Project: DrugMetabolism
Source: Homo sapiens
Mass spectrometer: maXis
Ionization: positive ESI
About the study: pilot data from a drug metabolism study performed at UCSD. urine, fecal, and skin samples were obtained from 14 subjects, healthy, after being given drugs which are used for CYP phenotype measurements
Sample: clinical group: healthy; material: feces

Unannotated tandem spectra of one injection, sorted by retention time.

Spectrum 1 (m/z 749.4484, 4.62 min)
89.056	0.03
133.081	0.02
144.075	0.02
177.112	0.03
188.104	0.01
221.138	0.01
291.235	0.02
451.229	0.02
716.434	0.02
738.453	0.02
746.432	0.03
746.968	0.09
747.470	0.08
749.447	1.00

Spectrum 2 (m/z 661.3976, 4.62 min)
85.096	0.01
89.056	0.02
133.083	0.05
177.111	0.03
199.124	0.01
221.140	0.02
243.154	0.01
291.233	0.02
365.136	0.02
650.408	0.02
658.383	0.02
658.914	0.10
659.420	0.06
661.396	1.00

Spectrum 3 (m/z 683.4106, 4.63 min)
89.056	0.03
133.083	0.04
166.088	0.01
177.111	0.04
199.126	0.01
247.206	0.02
291.233	0.02
365.137	0.03
366.139	0.02
672.416	0.01
672.922	0.01
680.930	0.08
681.433	0.09
683.409	1.00

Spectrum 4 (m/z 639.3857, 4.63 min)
89.056	0.02
131.066	0.01
133.083	0.06
155.099	0.01
165.089	0.01
177.109	0.04
221.140	0.01
247.205	0.02
291.231	0.02
628.386	0.02
636.378	0.03
636.900	0.06
637.399	0.03
639.382	1.00

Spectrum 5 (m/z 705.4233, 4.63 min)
85.098	0.01
133.084	0.02
177.109	0.02
199.122	0.01
221.137	0.03
265.162	0.02
291.232	0.03
365.137	0.15
366.144	0.03
694.429	0.02
702.415	0.02
702.947	0.11
703.444	0.05
705.421	1.00

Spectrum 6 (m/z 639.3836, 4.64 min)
89.055	0.03
133.084	0.03
144.074	0.01
165.091	0.01
166.086	0.01
177.111	0.03
188.102	0.01
221.137	0.02
291.233	0.02
628.896	0.01
636.374	0.03
636.901	0.05
637.402	0.03
639.382	1.00

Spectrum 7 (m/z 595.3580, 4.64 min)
89.056	0.02
133.083	0.06
155.095	0.01
165.094	0.01
177.111	0.03
243.153	0.01
247.207	0.01
265.166	0.01
291.231	0.01
584.367	0.01
592.349	0.04
592.876	0.05
593.379	0.03
595.357	1.00

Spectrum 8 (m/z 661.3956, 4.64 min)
89.055	0.02
133.083	0.04
144.075	0.01
155.100	0.01
177.113	0.03
199.127	0.01
209.117	0.01
291.236	0.01
292.235	0.01
650.398	0.01
658.393	0.02
658.915	0.07
659.422	0.05
661.396	1.00

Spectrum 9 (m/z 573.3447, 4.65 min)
85.098	0.02
89.054	0.02
133.084	0.05
155.099	0.01
177.110	0.03
199.125	0.01
221.135	0.02
247.210	0.01
291.233	0.03
562.853	0.01
570.340	0.03
570.835	0.02
571.359	0.02
573.344	1.00

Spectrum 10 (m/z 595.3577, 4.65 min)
89.056	0.02
133.083	0.03
155.097	0.02
177.111	0.03
221.137	0.02
265.172	0.01
291.235	0.01
584.369	0.01
584.871	0.02
585.372	0.01
592.348	0.02
592.874	0.05
593.377	0.04
595.356	1.00

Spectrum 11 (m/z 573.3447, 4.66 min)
89.055	0.02
133.085	0.03
155.099	0.01
177.110	0.07
221.138	0.01
247.205	0.02
291.230	0.01
570.335	0.05
570.665	0.02
570.843	0.02
570.865	0.02
571.007	0.01
571.365	0.03
573.343	1.00

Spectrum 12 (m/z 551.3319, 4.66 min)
89.056	0.01
121.061	0.01
133.083	0.03
155.096	0.01
177.111	0.04
199.127	0.01
221.136	0.01
243.149	0.01
291.232	0.02
540.337	0.01
548.313	0.03
548.849	0.03
549.361	0.02
551.330	1.00

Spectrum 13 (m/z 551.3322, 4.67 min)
89.056	0.02
133.083	0.03
155.098	0.01
165.091	0.01
177.111	0.04
221.139	0.02
227.199	0.01
291.232	0.01
540.340	0.01
548.324	0.01
548.813	0.02
548.846	0.03
549.346	0.02
551.330	1.00

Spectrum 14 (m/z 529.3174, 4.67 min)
89.054	0.04
121.060	0.01
133.085	0.02
177.112	0.02
291.230	0.02
455.251	0.02
455.757	0.01
518.327	0.02
518.842	0.01
526.307	0.02
526.808	0.04
526.977	0.02
527.810	0.01
529.317	1.00

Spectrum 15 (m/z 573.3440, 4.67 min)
89.054	0.02
133.084	0.05
199.127	0.02
210.119	0.02
243.150	0.01
499.277	0.01
570.336	0.04
570.668	0.07
570.841	0.04
570.997	0.08
571.333	0.03
571.361	0.04
571.664	0.03
573.342	1.00

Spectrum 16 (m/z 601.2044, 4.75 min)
133.078	0.01
233.074	0.02
381.088	0.04
382.096	0.01
479.163	0.02
480.171	0.02
541.335	0.01
583.437	0.02
590.871	0.01
598.365	0.01
598.406	0.02
599.215	0.01
599.345	0.02
601.203	1.00

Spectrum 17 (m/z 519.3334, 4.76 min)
516.326	0.03
517.372	1.00
519.335	0.55

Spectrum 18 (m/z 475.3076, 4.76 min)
85.097	0.03
177.111	0.02
473.346	1.00
473.409	0.02
475.306	0.67

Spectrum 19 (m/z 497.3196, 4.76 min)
89.055	0.05
102.066	0.01
113.130	0.02
133.082	0.07
166.092	0.01
177.114	0.03
188.101	0.02
486.357	0.01
487.329	0.01
494.309	0.03
494.811	0.02
495.321	0.02
495.401	0.03
497.320	1.00

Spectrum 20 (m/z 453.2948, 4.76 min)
89.057	0.05
90.059	0.02
113.129	0.04
127.144	0.03
133.085	0.08
177.109	0.04
232.122	0.02
283.174	0.04
366.431	0.02
395.716	0.02
450.289	0.05
450.787	0.04
451.359	0.03
453.294	1.00

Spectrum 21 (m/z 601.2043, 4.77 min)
139.105	0.02
199.168	0.01
227.198	0.02
233.079	0.04
247.243	0.03
265.251	0.12
266.251	0.03
283.263	0.45
284.268	0.06
285.266	0.01
381.094	0.06
382.098	0.01
479.176	0.03
601.204	1.00

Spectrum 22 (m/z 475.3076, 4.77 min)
133.080	0.05
144.073	0.02
177.112	0.03
373.212	0.04
472.300	0.03
473.346	1.00
475.306	0.98

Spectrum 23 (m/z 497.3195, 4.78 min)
89.056	0.02
127.146	0.02
133.082	0.05
166.090	0.02
177.111	0.04
199.123	0.02
221.140	0.02
327.202	0.02
395.228	0.02
486.328	0.02
494.322	0.03
494.817	0.02
495.297	0.02
497.320	1.00

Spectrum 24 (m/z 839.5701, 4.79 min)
835.490	0.01
835.618	0.02
836.637	0.01
837.607	0.01
839.570	1.00

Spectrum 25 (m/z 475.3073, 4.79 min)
89.056	0.04
133.084	0.06
144.068	0.01
155.095	0.01
166.088	0.01
177.114	0.03
221.140	0.01
464.312	0.01
464.811	0.02
465.322	0.01
472.292	0.02
472.833	0.01
473.345	0.45
475.306	1.00

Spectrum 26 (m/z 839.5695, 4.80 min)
835.617	0.01
836.616	0.01
839.570	1.00

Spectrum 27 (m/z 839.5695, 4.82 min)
835.618	0.02
836.629	0.01
837.549	0.01
839.570	1.00

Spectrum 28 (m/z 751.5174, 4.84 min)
751.393	0.01
751.517	1.00

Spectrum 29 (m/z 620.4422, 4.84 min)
246.918	0.02
331.955	0.02
393.967	0.02
415.969	0.02
477.991	0.02
540.007	0.06
558.013	0.02
620.442	1.00

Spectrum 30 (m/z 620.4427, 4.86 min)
455.985	0.01
540.004	0.07
558.015	0.02
620.443	1.00

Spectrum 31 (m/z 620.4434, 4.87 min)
321.243	0.04
477.988	0.03
540.007	0.07
558.017	0.02
620.443	1.00

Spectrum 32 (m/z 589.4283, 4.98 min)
111.114	0.01
199.096	0.01
243.123	0.01
325.208	0.01
389.261	0.01
407.198	0.01
409.351	0.01
429.180	0.01
437.760	0.01
442.068	0.01
516.716	0.01
571.331	0.01
587.421	0.01
589.431	1.00

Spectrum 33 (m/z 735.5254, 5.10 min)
175.095	0.06
176.995	0.06
230.142	0.05
293.184	0.06
302.840	0.06
333.262	0.06
337.108	0.06
426.232	0.07
451.285	0.06
482.311	0.06
644.050	0.07
701.374	0.07
733.493	0.08
735.520	1.00

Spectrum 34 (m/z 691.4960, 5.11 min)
117.086	0.06
221.142	0.07
295.181	0.06
337.098	0.10
451.269	0.10
483.366	0.06
593.339	0.06
615.951	0.07
616.691	0.07
631.433	0.11
688.459	0.20
688.916	0.07
689.474	0.06
691.493	1.00

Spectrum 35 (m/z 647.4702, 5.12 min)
99.076	0.04
128.150	0.04
145.090	0.04
189.115	0.04
217.094	0.04
235.093	0.05
275.211	0.06
337.109	1.00
338.107	0.21
393.308	0.04
533.148	0.05
644.333	0.04
645.434	0.08
647.468	0.78

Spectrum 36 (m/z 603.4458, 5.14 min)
89.054	0.04
137.104	0.04
167.100	0.03
346.139	0.04
519.228	0.05
521.371	0.03
600.303	0.03
600.394	0.10
600.427	0.09
600.484	0.04
601.333	0.03
601.422	0.09
601.940	0.03
603.441	1.00

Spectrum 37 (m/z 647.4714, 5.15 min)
184.062	0.03
211.091	0.03
337.105	0.60
380.250	0.04
502.327	0.03
603.170	0.03
605.374	0.04
643.720	0.03
644.021	0.06
644.591	0.04
644.709	0.03
645.207	0.05
645.417	0.05
647.470	1.00

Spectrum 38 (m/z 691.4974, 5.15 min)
154.088	0.05
357.293	0.05
396.375	0.04
459.093	0.04
464.399	0.04
510.410	0.08
527.349	0.05
527.380	0.05
601.137	0.05
603.437	0.04
631.416	0.07
689.482	0.05
689.724	0.07
691.498	1.00

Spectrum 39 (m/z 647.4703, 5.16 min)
127.078	0.04
133.089	0.05
173.080	0.03
173.132	0.04
227.173	0.04
257.019	0.04
285.241	0.04
337.105	0.66
338.111	0.09
340.247	0.05
350.279	0.03
644.454	0.06
645.441	0.04
647.468	1.00

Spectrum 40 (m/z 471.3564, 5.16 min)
99.110	0.47
121.097	0.41
145.085	0.45
163.112	0.45
169.085	0.47
172.069	0.40
172.094	0.43
278.182	0.43
409.371	0.48
434.307	0.48
453.338	1.00
454.334	0.43
455.339	0.52
469.359	0.74

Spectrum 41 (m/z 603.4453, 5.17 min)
197.184	0.03
277.211	0.03
337.092	0.02
373.237	0.03
375.095	0.02
541.428	0.03
558.022	0.03
559.364	0.03
600.317	0.03
600.413	0.04
600.925	0.02
601.326	0.04
601.899	0.03
603.443	1.00

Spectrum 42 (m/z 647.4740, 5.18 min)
165.052	0.05
168.108	0.04
240.139	0.04
265.211	0.05
275.943	0.04
337.105	0.91
338.116	0.07
339.278	0.05
466.819	0.04
558.814	0.05
564.162	0.05
644.014	0.06
644.439	0.09
647.470	1.00

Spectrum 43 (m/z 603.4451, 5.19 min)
195.138	0.05
201.131	0.06
298.114	0.05
420.840	0.05
425.390	0.06
508.353	0.06
530.125	0.06
549.339	0.05
560.284	0.06
583.335	0.06
583.458	0.10
596.593	0.06
601.430	0.06
603.450	1.00

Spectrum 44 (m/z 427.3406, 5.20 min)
98.061	0.03
149.094	0.04
149.130	0.04
157.079	0.03
179.107	0.04
199.149	0.04
201.123	0.04
274.223	0.04
331.345	0.04
367.182	0.04
382.359	0.06
425.216	0.04
425.351	0.07
427.339	1.00

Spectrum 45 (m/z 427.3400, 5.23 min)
120.079	0.03
123.120	0.05
145.101	0.04
197.135	0.06
209.130	0.06
299.121	0.06
381.318	0.10
381.367	0.06
409.310	0.04
411.359	0.05
413.225	0.04
413.343	0.04
425.334	0.11
427.338	1.00

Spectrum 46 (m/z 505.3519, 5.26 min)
193.121	0.05
196.167	0.06
198.176	0.05
337.105	0.11
337.704	0.05
369.115	0.04
411.370	0.06
419.307	0.05
425.283	0.05
502.346	0.05
502.387	0.13
503.338	0.09
503.369	0.08
505.351	1.00

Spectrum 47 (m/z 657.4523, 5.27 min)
105.033	0.05
117.091	0.07
151.111	0.06
169.111	0.05
209.071	0.07
259.210	0.06
316.950	0.05
394.829	0.06
533.231	0.06
654.417	0.06
655.084	0.06
655.443	0.19
655.554	0.09
657.454	1.00

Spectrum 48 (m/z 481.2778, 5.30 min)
83.080	0.07
133.084	0.06
149.137	0.09
285.179	0.05
397.326	0.05
425.347	0.09
443.349	0.30
461.365	0.07
462.349	0.06
463.369	0.07
479.342	0.07
479.369	0.09
479.401	0.08
481.280	1.00

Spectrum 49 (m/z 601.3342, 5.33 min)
259.038	0.61
297.105	0.24
315.090	1.00
365.314	0.24
456.226	0.25
493.294	0.27
499.251	0.65
527.218	0.31
545.188	0.26
545.248	0.74
545.413	0.22
546.252	0.42
598.391	0.33
598.431	0.27

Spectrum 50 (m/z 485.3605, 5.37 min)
117.068	0.02
148.998	0.02
173.083	0.02
187.113	0.02
279.231	0.02
376.816	0.02
419.330	0.02
443.336	0.03
468.262	0.02
469.374	0.02
481.356	0.02
482.356	0.03
483.375	0.03
485.361	1.00

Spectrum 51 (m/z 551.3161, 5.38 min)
131.068	0.04
260.150	0.03
261.055	0.04
265.078	0.04
383.002	0.03
455.332	0.03
470.327	0.03
477.245	0.03
491.318	0.04
491.393	0.03
495.262	0.04
549.284	0.05
549.309	0.05
551.317	1.00

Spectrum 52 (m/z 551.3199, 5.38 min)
149.058	0.02
251.158	0.02
259.057	0.02
298.337	0.02
410.273	0.02
449.249	0.03
477.247	0.03
478.249	0.02
537.518	0.02
549.299	0.09
549.345	0.03
549.390	0.04
549.448	0.02
551.320	1.00

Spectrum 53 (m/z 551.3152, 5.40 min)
109.072	0.03
237.204	0.04
257.025	0.03
271.208	0.03
421.188	0.03
449.256	0.07
477.246	0.06
515.308	0.03
531.439	0.03
533.418	0.05
548.340	0.03
548.382	0.04
549.310	0.30
551.321	1.00

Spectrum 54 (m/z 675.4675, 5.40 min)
138.095	0.09
197.125	0.10
199.108	0.08
337.100	0.27
347.685	0.08
365.134	0.77
366.139	0.11
533.018	0.09
544.140	0.09
579.558	0.08
640.446	0.09
672.464	0.21
673.480	0.13
675.459	1.00

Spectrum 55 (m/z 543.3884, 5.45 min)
121.099	0.09
123.113	0.08
181.084	0.09
194.133	0.14
213.015	0.08
216.119	0.10
250.011	0.08
255.983	0.08
380.315	0.09
482.543	0.08
541.287	0.11
541.362	0.18
541.394	0.25
543.387	1.00

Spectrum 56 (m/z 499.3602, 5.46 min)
80.942	0.06
197.188	0.05
206.870	0.06
227.128	0.05
297.036	0.05
366.066	0.07
389.130	0.05
437.974	0.05
440.814	0.05
443.222	0.05
466.297	0.05
496.459	0.05
497.277	0.27
499.361	1.00

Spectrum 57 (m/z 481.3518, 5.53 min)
163.072	0.07
167.070	0.08
221.221	0.07
239.233	0.06
295.166	0.06
295.246	0.07
295.951	0.06
315.287	0.09
367.308	0.07
433.352	0.07
456.099	0.07
478.363	0.16
479.342	0.17
481.347	1.00

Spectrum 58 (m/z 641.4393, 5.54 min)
117.086	0.06
171.128	0.09
215.134	0.06
277.244	0.07
299.081	0.08
325.203	0.10
331.734	0.06
337.103	0.08
347.223	0.06
407.308	0.09
441.206	0.07
445.254	0.07
639.422	0.15
641.434	1.00

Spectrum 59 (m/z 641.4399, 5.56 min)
153.000	0.11
209.073	0.07
296.790	0.08
316.055	0.07
391.333	0.08
410.320	0.07
419.064	0.08
478.260	0.09
524.294	0.07
633.664	0.07
638.512	0.09
639.434	0.07
639.476	0.10
641.445	1.00

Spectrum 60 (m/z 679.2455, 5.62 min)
115.960	0.05
177.109	0.05
192.050	0.05
235.097	0.06
248.173	0.08
273.184	0.06
337.107	0.53
338.107	0.15
365.090	0.07
365.135	1.00
366.143	0.18
646.427	0.05
665.401	0.06
676.427	0.07
